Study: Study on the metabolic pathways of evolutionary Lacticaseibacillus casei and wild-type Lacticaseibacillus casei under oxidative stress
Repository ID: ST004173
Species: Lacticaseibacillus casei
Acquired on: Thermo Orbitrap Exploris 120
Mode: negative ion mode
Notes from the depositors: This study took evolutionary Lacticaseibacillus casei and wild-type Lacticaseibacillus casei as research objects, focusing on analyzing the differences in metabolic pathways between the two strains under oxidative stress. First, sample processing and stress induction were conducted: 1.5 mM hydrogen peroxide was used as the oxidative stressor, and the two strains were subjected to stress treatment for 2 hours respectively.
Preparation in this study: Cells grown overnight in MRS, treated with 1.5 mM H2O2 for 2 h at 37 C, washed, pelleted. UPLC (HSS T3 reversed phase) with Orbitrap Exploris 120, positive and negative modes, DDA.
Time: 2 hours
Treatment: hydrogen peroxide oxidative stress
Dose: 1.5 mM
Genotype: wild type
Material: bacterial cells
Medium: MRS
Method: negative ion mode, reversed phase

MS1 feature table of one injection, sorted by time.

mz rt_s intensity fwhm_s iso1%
843.3377 206 4.5e5 2 -
667.2888 206 4.3e5 2 -
387.2252 206 4.3e5 5 -
380.1832 206 3.9e5 3 -
490.1950 206 3.0e6 2 27
425.2046 206 2.9e6 2 20
328.2246 206 1.6e6 3 17
633.2719 206 9.4e5 2 27
648.3148 206 7.5e5 2 36
736.2976 206 6.5e5 2 37
299.1448 206 6.1e5 4 -
459.2108 206 4.0e5 4 -
369.1782 206 1.7e6 3 21
760.3353 206 1.1e6 2 40
401.2409 206 7.5e5 2 -
342.1196 206 5.9e5 5 -
405.2252 206 4.8e5 2 -
301.1408 206 4.8e5 2 -
421.1371 206 4.4e5 2 -
944.4519 206 4.3e5 2 80
624.3372 206 4.1e5 3 -
459.2465 206 3.9e5 4 -
312.1569 206 1.9e6 2 16
698.3378 206 9.7e5 2 -
403.1622 206 6.2e5 2 -
230.1036 206 6.0e5 2 -
721.3897 206 4.8e5 2 -
468.2471 206 4.7e5 2 -
800.8924 206 4.5e5 2 -
467.2147 206 4.2e5 3 -
667.7910 206 4.0e5 2 -
582.2533 206 4.0e5 3 -
427.1842 207 1.5e6 3 20
314.1151 207 6.4e5 2 -
348.1334 207 5.7e5 2 -
664.2962 207 5.5e5 3 32
929.4401 207 4.2e5 2 67
364.2013 207 4.2e5 3 -
699.3619 207 4.1e5 2 44
261.1248 207 2.1e6 3 21
